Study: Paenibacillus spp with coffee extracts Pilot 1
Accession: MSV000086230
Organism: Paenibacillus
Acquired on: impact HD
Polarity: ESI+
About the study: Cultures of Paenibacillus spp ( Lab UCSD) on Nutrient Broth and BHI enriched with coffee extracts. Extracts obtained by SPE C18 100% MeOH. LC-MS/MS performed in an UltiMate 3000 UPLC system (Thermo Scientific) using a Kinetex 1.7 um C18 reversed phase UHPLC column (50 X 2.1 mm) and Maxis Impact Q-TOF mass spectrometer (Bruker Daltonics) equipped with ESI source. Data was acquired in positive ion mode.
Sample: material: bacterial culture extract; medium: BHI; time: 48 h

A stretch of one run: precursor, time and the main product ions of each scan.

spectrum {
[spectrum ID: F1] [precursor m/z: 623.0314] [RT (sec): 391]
#m/z, I(rel)
540.004, 100
623.032, 75
477.985, 40
558.013, 35
393.962, 27
475.988, 27
455.982, 23
413.969, 17
331.943, 16
415.964, 15
351.948, 13
541.004, 12
457.978, 10
289.928, 8
}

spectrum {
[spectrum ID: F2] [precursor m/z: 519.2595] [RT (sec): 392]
#m/z, I(rel)
519.257, 100
123.086, 12
444.378, 9
184.868, 6
80.910, 6
517.325, 4
378.328, 4
517.474, 4
446.387, 3
90.942, 3
123.010, 3
252.861, 3
253.856, 3
185.866, 3
}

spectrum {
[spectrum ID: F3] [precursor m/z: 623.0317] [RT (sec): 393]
#m/z, I(rel)
540.003, 100
623.031, 70
477.984, 38
558.015, 35
393.962, 27
475.989, 25
455.981, 22
413.968, 17
415.965, 16
331.941, 15
351.949, 10
541.005, 10
457.979, 9
373.954, 9
}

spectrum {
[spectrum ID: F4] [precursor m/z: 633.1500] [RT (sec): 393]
#m/z, I(rel)
633.149, 100
329.229, 29
214.947, 9
330.239, 8
184.867, 8
356.061, 7
225.048, 6
266.874, 6
287.002, 6
299.049, 5
357.059, 5
}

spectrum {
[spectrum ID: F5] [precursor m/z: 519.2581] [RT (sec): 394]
#m/z, I(rel)
519.257, 100
444.374, 12
123.086, 10
517.334, 6
446.392, 5
517.467, 5
184.863, 4
517.414, 4
217.055, 3
}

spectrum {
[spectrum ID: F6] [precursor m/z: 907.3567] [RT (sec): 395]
#m/z, I(rel)
907.356, 100
515.193, 1
}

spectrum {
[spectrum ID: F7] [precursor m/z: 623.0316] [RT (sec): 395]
#m/z, I(rel)
540.005, 100
623.031, 80
477.986, 40
558.015, 36
393.961, 33
475.988, 23
455.982, 19
413.971, 16
415.964, 14
331.942, 13
351.950, 11
541.006, 10
289.929, 8
373.953, 7
}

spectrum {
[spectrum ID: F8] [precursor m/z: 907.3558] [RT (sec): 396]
#m/z, I(rel)
907.356, 100
515.192, 1
}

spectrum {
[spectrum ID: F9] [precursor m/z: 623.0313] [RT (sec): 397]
#m/z, I(rel)
540.003, 100
623.032, 88
477.984, 49
558.015, 38
393.962, 27
475.988, 23
455.981, 20
413.970, 16
415.964, 16
331.944, 14
351.948, 12
541.007, 10
269.922, 9
289.931, 8
}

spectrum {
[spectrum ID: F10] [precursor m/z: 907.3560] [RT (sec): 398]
#m/z, I(rel)
907.356, 100
515.192, 1
}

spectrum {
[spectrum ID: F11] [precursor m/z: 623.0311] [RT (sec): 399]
#m/z, I(rel)
540.003, 100
623.032, 71
477.985, 41
558.014, 32
475.990, 30
393.962, 26
455.983, 18
413.969, 16
415.964, 13
620.407, 13
541.001, 10
331.941, 9
351.951, 8
620.910, 8
}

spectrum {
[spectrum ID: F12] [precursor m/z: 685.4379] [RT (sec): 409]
#m/z, I(rel)
685.437, 100
519.253, 3
421.127, 2
214.949, 1
230.095, 1
520.252, 1
186.971, 1
683.522, 1
184.871, 1
237.092, 1
}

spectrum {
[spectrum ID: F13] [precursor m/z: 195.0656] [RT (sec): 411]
#m/z, I(rel)
138.038, 100
110.039, 26
195.064, 20
123.012, 17
83.023, 9
139.042, 3
98.026, 3
70.026, 2
}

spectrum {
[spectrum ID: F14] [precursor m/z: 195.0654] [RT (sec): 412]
#m/z, I(rel)
138.037, 100
110.039, 25
195.063, 25
123.011, 14
83.023, 8
154.046, 5
109.005, 4
139.039, 2
98.025, 2
}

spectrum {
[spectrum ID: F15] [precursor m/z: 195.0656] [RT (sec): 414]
#m/z, I(rel)
138.038, 100
195.065, 33
123.012, 22
110.039, 21
109.007, 8
83.024, 7
139.039, 6
151.068, 2
124.082, 2
}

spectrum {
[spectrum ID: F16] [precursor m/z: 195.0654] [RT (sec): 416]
#m/z, I(rel)
138.037, 100
195.065, 35
110.039, 30
123.012, 20
83.023, 9
109.006, 8
69.007, 5
111.024, 4
139.041, 4
70.025, 2
}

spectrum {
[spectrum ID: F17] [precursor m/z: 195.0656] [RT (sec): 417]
#m/z, I(rel)
138.037, 100
110.039, 30
195.065, 24
123.012, 22
83.023, 9
109.006, 5
139.039, 4
111.023, 3
98.025, 3
120.022, 2
}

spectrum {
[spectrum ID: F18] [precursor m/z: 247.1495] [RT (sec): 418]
#m/z, I(rel)
124.057, 100
148.060, 27
107.027, 12
149.062, 5
83.023, 5
125.061, 5
165.087, 5
}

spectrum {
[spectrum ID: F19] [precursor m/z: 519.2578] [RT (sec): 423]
#m/z, I(rel)
519.258, 100
104.960, 8
184.863, 7
172.956, 4
444.382, 4
123.085, 4
176.041, 3
195.068, 3
517.465, 3
90.940, 3
378.334, 2
517.374, 2
517.338, 2
446.393, 2
}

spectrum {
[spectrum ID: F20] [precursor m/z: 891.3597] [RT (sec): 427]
#m/z, I(rel)
891.361, 100
415.137, 5
499.193, 2
214.948, 1
240.946, 1
627.341, 1
104.959, 1
416.139, 1
255.003, 1
500.209, 1
252.861, 1
}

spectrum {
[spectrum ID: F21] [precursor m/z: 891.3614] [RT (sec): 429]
#m/z, I(rel)
891.360, 100
415.135, 6
416.141, 1
499.200, 1
214.946, 1
500.204, 1
871.926, 1
383.219, 1
}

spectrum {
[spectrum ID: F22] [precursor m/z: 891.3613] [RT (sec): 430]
#m/z, I(rel)
891.361, 100
415.136, 5
499.199, 2
416.140, 1
675.904, 1
90.943, 1
}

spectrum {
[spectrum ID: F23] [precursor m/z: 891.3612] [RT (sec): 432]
#m/z, I(rel)
891.362, 100
415.137, 5
383.225, 2
254.970, 1
499.193, 1
266.874, 1
627.336, 1
416.133, 1
158.937, 1
569.235, 1
214.946, 1
}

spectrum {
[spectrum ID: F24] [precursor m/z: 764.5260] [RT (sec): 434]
#m/z, I(rel)
764.525, 100
685.435, 15
102.096, 13
214.949, 6
686.451, 6
172.954, 5
101.036, 4
409.262, 4
240.947, 4
680.470, 4
744.845, 4
525.342, 3
520.265, 3
745.491, 3
}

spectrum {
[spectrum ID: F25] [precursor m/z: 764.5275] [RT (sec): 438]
#m/z, I(rel)
764.526, 100
685.439, 15
102.093, 8
519.257, 6
686.445, 5
525.343, 4
214.945, 4
230.919, 3
172.958, 3
198.955, 3
745.176, 3
240.948, 3
389.240, 2
366.809, 2
}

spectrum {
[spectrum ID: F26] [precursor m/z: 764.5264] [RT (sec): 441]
#m/z, I(rel)
764.527, 100
685.439, 14
102.094, 8
101.038, 7
254.966, 7
409.257, 5
519.253, 4
686.441, 4
228.966, 4
761.606, 3
380.231, 3
175.108, 3
104.960, 2
214.953, 2
}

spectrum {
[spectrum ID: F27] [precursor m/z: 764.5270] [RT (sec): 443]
#m/z, I(rel)
764.526, 100
685.436, 10
102.094, 9
701.432, 5
228.967, 4
686.440, 4
409.255, 3
117.059, 3
761.434, 3
496.334, 3
254.966, 3
389.243, 2
186.968, 2
519.253, 2
}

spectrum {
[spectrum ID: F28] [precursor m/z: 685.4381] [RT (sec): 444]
#m/z, I(rel)
685.439, 100
519.261, 1
214.947, 1
104.959, 1
184.865, 1
186.973, 1
172.955, 1
223.040, 1
}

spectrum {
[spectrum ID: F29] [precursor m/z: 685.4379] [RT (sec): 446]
#m/z, I(rel)
685.437, 100
519.259, 2
}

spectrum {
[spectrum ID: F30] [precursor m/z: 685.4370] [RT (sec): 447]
#m/z, I(rel)
685.438, 100
519.258, 2
223.045, 1
520.260, 1
214.947, 1
683.434, 1
}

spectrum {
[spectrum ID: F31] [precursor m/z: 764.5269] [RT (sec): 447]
#m/z, I(rel)
764.528, 100
685.442, 10
102.093, 5
686.435, 5
762.431, 4
761.431, 4
701.423, 4
104.960, 4
186.973, 3
228.970, 3
214.947, 2
525.353, 2
176.040, 2
313.182, 2
}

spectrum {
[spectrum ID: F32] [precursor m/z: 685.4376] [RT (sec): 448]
#m/z, I(rel)
685.437, 100
519.257, 1
104.959, 1
683.433, 1
214.945, 1
64.937, 1
}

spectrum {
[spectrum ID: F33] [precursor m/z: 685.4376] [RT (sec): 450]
#m/z, I(rel)
685.437, 100
519.262, 1
104.959, 1
214.948, 1
172.955, 1
223.043, 1
184.864, 1
683.458, 1
}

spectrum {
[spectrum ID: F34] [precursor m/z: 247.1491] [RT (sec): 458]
#m/z, I(rel)
124.057, 100
148.060, 25
107.028, 11
165.089, 10
125.061, 9
108.032, 4
83.023, 4
}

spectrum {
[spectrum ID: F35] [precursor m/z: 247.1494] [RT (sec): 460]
#m/z, I(rel)
124.056, 100
148.059, 14
125.059, 11
165.088, 9
83.021, 5
107.027, 5
184.866, 4
}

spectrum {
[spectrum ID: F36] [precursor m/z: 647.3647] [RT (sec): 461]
#m/z, I(rel)
647.364, 100
172.954, 4
186.972, 3
214.948, 3
240.952, 3
244.109, 3
184.867, 2
176.990, 2
104.959, 2
254.966, 2
175.009, 2
176.044, 2
345.228, 2
90.943, 2
}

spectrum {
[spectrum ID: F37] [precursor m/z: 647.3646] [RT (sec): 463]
#m/z, I(rel)
647.364, 100
186.973, 3
172.956, 2
104.960, 2
210.027, 1
176.987, 1
214.946, 1
645.365, 1
244.113, 1
64.937, 1
645.572, 1
184.867, 1
240.950, 1
254.970, 1
}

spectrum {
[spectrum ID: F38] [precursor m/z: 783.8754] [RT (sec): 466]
#m/z, I(rel)
783.874, 100
780.565, 45
647.367, 26
781.567, 16
648.363, 12
764.193, 9
240.950, 6
764.538, 5
186.972, 5
781.441, 5
524.303, 4
781.695, 4
124.055, 4
764.870, 3
}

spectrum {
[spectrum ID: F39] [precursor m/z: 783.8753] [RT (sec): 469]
#m/z, I(rel)
780.564, 100
783.874, 80
781.569, 58
647.362, 10
524.316, 8
254.966, 7
538.336, 7
240.949, 5
781.414, 4
539.334, 4
438.284, 4
172.954, 3
780.403, 3
782.323, 3
}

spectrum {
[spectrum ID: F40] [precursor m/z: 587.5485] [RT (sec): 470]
#m/z, I(rel)
587.548, 100
519.258, 34
520.265, 14
104.958, 5
186.972, 4
172.956, 3
521.262, 3
200.929, 2
176.042, 2
584.892, 2
585.526, 2
585.448, 2
64.938, 1
230.919, 1
}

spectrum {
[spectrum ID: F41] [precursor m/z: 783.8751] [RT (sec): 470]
#m/z, I(rel)
780.563, 100
783.875, 85
781.568, 49
524.319, 11
538.329, 8
647.364, 5
764.873, 5
254.965, 4
214.950, 4
268.982, 4
612.415, 4
780.028, 4
525.324, 4
780.403, 3
}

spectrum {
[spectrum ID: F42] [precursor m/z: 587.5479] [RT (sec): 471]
#m/z, I(rel)
587.547, 100
519.259, 37
520.262, 10
585.450, 5
521.262, 4
104.960, 3
186.973, 3
184.866, 2
240.948, 2
172.954, 2
90.939, 1
474.300, 1
585.527, 1
214.949, 1
}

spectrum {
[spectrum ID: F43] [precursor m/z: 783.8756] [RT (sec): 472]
#m/z, I(rel)
783.877, 100
780.565, 89
781.567, 44
524.317, 8
538.331, 7
254.966, 6
228.967, 5
168.039, 4
409.260, 4
90.941, 4
268.986, 4
496.323, 4
780.411, 3
214.948, 3
}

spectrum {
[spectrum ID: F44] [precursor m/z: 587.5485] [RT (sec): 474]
#m/z, I(rel)
587.547, 100
519.259, 57
520.260, 13
585.445, 6
104.958, 5
176.040, 4
90.941, 3
186.972, 3
172.957, 3
521.265, 2
214.946, 2
240.946, 2
474.305, 2
194.152, 1
}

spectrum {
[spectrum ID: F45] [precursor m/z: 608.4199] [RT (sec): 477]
#m/z, I(rel)
608.421, 100
172.958, 10
104.960, 10
240.947, 7
214.948, 6
175.010, 6
186.971, 5
605.428, 5
323.150, 5
90.939, 4
237.088, 4
156.970, 4
176.042, 4
606.542, 4
}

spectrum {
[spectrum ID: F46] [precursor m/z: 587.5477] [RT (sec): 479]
#m/z, I(rel)
587.548, 100
519.257, 39
520.263, 13
585.451, 13
585.531, 4
90.940, 3
104.958, 3
172.955, 3
186.971, 3
240.953, 2
134.975, 2
175.008, 1
123.010, 1
301.195, 1
}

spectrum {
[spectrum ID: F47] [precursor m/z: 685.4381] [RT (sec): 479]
#m/z, I(rel)
685.438, 100
519.264, 1
104.962, 1
214.949, 1
}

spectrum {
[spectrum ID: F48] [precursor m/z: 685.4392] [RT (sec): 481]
#m/z, I(rel)
685.439, 100
519.260, 1
}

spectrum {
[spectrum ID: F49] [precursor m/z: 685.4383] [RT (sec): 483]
#m/z, I(rel)
685.438, 100
519.262, 1
}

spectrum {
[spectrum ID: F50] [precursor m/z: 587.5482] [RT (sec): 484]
#m/z, I(rel)
587.547, 100
519.258, 42
520.263, 11
585.451, 10
186.971, 5
104.960, 5
172.955, 3
585.519, 3
90.941, 2
521.273, 2
240.951, 2
166.981, 2
176.042, 2
268.986, 2
}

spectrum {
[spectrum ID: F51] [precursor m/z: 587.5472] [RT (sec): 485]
#m/z, I(rel)
587.548, 100
519.258, 44
585.450, 15
520.260, 13
104.960, 6
186.972, 4
172.955, 3
585.525, 2
521.263, 2
176.042, 2
64.938, 2
195.075, 2
228.963, 2
584.513, 1
}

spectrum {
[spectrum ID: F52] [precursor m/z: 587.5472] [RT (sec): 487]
#m/z, I(rel)
587.546, 100
519.257, 42
585.446, 15
520.258, 11
172.955, 4
585.530, 4
176.043, 4
104.961, 4
521.264, 2
254.967, 1
184.867, 1
529.379, 1
}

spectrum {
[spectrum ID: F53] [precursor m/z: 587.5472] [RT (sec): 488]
#m/z, I(rel)
587.548, 100
519.257, 35
585.447, 20
520.259, 14
172.956, 6
104.959, 5
186.973, 5
184.867, 3
254.967, 3
585.531, 3
521.267, 3
176.042, 2
175.013, 2
90.942, 2
}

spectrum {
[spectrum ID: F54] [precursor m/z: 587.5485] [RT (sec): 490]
#m/z, I(rel)
587.548, 100
519.259, 37
585.445, 17
520.264, 14
172.955, 5
585.527, 4
104.960, 4
186.972, 3
521.274, 3
184.866, 2
90.940, 2
209.925, 2
166.979, 2
176.041, 2
}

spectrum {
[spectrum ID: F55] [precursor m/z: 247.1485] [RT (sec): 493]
#m/z, I(rel)
124.056, 100
148.060, 19
107.026, 13
165.087, 8
125.057, 7
83.023, 5
}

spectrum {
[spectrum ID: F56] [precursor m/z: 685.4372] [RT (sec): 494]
#m/z, I(rel)
685.437, 100
}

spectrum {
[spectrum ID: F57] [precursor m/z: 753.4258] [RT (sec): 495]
#m/z, I(rel)
685.437, 100
686.439, 49
88.076, 19
687.442, 10
519.267, 2
}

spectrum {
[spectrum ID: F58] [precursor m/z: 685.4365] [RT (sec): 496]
#m/z, I(rel)
685.436, 100
}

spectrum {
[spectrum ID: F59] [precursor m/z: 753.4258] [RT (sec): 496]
#m/z, I(rel)
685.436, 100
686.439, 45
88.076, 11
687.448, 8
688.447, 2
}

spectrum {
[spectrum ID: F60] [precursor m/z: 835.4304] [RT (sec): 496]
#m/z, I(rel)
685.435, 100
686.441, 42
687.443, 11
173.054, 3
172.955, 2
}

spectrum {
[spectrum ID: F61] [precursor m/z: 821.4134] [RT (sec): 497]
#m/z, I(rel)
685.436, 100
686.440, 44
687.442, 11
158.127, 4
688.448, 2
703.442, 2
}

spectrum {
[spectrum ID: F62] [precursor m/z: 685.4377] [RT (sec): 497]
#m/z, I(rel)
685.437, 100
}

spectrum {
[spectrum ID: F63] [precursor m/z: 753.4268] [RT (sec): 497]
#m/z, I(rel)
685.437, 100
686.440, 45
687.443, 12
88.076, 11
}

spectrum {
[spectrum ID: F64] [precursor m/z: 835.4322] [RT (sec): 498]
#m/z, I(rel)
685.437, 100
686.439, 45
687.444, 11
173.054, 3
}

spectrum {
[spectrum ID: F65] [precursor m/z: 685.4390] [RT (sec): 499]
#m/z, I(rel)
685.439, 100
}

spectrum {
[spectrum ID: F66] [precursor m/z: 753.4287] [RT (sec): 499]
#m/z, I(rel)
685.439, 100
686.443, 48
88.076, 14
687.443, 11
}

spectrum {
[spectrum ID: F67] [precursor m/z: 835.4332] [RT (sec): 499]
#m/z, I(rel)
685.439, 100
686.442, 46
687.445, 12
173.054, 2
}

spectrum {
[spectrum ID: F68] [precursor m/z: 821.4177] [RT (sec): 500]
#m/z, I(rel)
685.438, 100
686.443, 48
687.445, 13
}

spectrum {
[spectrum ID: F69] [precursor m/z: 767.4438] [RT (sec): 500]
#m/z, I(rel)
685.438, 100
686.442, 47
102.094, 37
687.445, 13
101.037, 5
103.097, 3
688.446, 2
}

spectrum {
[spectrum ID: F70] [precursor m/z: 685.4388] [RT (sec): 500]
#m/z, I(rel)
685.438, 100
}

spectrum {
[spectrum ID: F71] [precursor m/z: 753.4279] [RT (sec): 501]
#m/z, I(rel)
685.438, 100
686.441, 47
88.076, 11
687.444, 11
688.450, 2
}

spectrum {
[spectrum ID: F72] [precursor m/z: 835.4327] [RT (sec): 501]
#m/z, I(rel)
685.438, 100
686.442, 49
687.446, 11
}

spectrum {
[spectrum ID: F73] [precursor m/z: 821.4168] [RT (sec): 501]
#m/z, I(rel)
685.439, 100
686.441, 47
687.445, 11
158.128, 2
}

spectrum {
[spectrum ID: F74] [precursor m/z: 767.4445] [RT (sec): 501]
#m/z, I(rel)
685.438, 100
686.440, 53
102.094, 25
687.442, 13
101.037, 4
688.455, 3
103.098, 3
}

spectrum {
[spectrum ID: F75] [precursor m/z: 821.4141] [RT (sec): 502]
#m/z, I(rel)
685.437, 100
686.441, 47
687.444, 11
158.128, 3
}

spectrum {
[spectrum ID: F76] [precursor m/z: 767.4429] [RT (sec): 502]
#m/z, I(rel)
685.437, 100
686.441, 42
102.094, 31
687.444, 11
101.037, 4
103.097, 2
}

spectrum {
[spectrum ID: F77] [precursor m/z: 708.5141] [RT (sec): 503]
#m/z, I(rel)
551.325, 100
495.261, 98
607.390, 84
552.330, 42
663.453, 40
608.394, 37
664.457, 28
496.264, 25
439.194, 20
609.395, 9
440.205, 7
553.329, 7
665.448, 6
104.959, 5
}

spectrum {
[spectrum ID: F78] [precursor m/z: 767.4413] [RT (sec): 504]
#m/z, I(rel)
685.436, 100
686.439, 48
102.094, 30
687.443, 12
101.037, 4
103.098, 3
}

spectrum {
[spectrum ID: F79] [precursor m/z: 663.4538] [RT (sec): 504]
#m/z, I(rel)
495.262, 100
551.325, 60
439.197, 52
496.265, 47
552.332, 24
607.394, 21
608.399, 15
663.461, 10
383.133, 9
440.199, 8
497.268, 6
553.331, 4
251.028, 3
363.161, 3
}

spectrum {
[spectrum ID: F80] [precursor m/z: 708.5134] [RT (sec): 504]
#m/z, I(rel)
551.326, 100
495.260, 94
607.390, 69
663.454, 41
608.396, 34
552.330, 31
664.458, 22
439.203, 17
496.264, 16
440.197, 7
383.130, 6
609.395, 6
665.461, 5
553.348, 5
}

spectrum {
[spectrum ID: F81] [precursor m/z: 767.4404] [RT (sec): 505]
#m/z, I(rel)
685.437, 100
686.440, 55
102.093, 33
687.442, 11
101.036, 4
688.449, 3
103.096, 2
}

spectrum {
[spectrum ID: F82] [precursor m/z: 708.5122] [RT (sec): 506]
#m/z, I(rel)
495.262, 100
607.389, 83
551.324, 82
663.453, 48
608.391, 45
552.331, 38
496.266, 36
439.196, 33
664.457, 22
609.403, 10
440.198, 9
553.335, 7
665.455, 7
497.267, 5
}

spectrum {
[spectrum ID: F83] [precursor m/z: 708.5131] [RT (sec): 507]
#m/z, I(rel)
495.263, 100
551.326, 92
607.389, 72
663.457, 56
552.333, 45
608.396, 41
496.265, 33
439.198, 25
664.453, 19
609.389, 9
383.132, 7
497.262, 7
665.462, 6
440.197, 6
}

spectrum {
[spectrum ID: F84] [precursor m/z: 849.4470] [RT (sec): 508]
#m/z, I(rel)
685.438, 100
686.440, 42
687.443, 12
104.959, 4
186.974, 3
688.448, 3
}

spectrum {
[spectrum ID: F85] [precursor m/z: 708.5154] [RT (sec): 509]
#m/z, I(rel)
495.262, 100
551.327, 80
607.390, 75
552.330, 34
663.457, 34
496.265, 32
608.392, 26
664.454, 26
439.198, 24
609.394, 5
497.272, 4
553.335, 3
186.970, 3
665.460, 3
}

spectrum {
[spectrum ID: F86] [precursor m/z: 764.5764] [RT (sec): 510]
#m/z, I(rel)
685.437, 100
686.441, 28
102.094, 22
101.036, 8
687.447, 7
}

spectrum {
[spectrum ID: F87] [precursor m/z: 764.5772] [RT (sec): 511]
#m/z, I(rel)
685.437, 100
102.094, 44
686.441, 40
101.037, 16
687.445, 5
186.973, 4
104.958, 4
103.096, 3
}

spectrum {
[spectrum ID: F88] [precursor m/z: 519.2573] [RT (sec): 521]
#m/z, I(rel)
519.258, 100
444.378, 10
123.086, 9
517.475, 6
172.954, 5
378.330, 5
104.960, 4
517.366, 4
445.378, 3
158.940, 2
277.122, 2
446.394, 2
}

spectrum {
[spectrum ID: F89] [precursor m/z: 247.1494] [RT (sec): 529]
#m/z, I(rel)
124.056, 100
148.060, 36
165.090, 12
125.061, 6
107.028, 5
}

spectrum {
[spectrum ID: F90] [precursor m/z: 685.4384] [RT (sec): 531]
#m/z, I(rel)
685.438, 100
}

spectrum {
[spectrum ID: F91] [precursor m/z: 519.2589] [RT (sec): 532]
#m/z, I(rel)
519.258, 100
123.086, 10
517.470, 8
444.378, 6
517.373, 4
446.399, 3
124.089, 3
104.958, 3
166.983, 2
445.377, 2
64.938, 2
90.941, 2
132.957, 2
237.087, 2
}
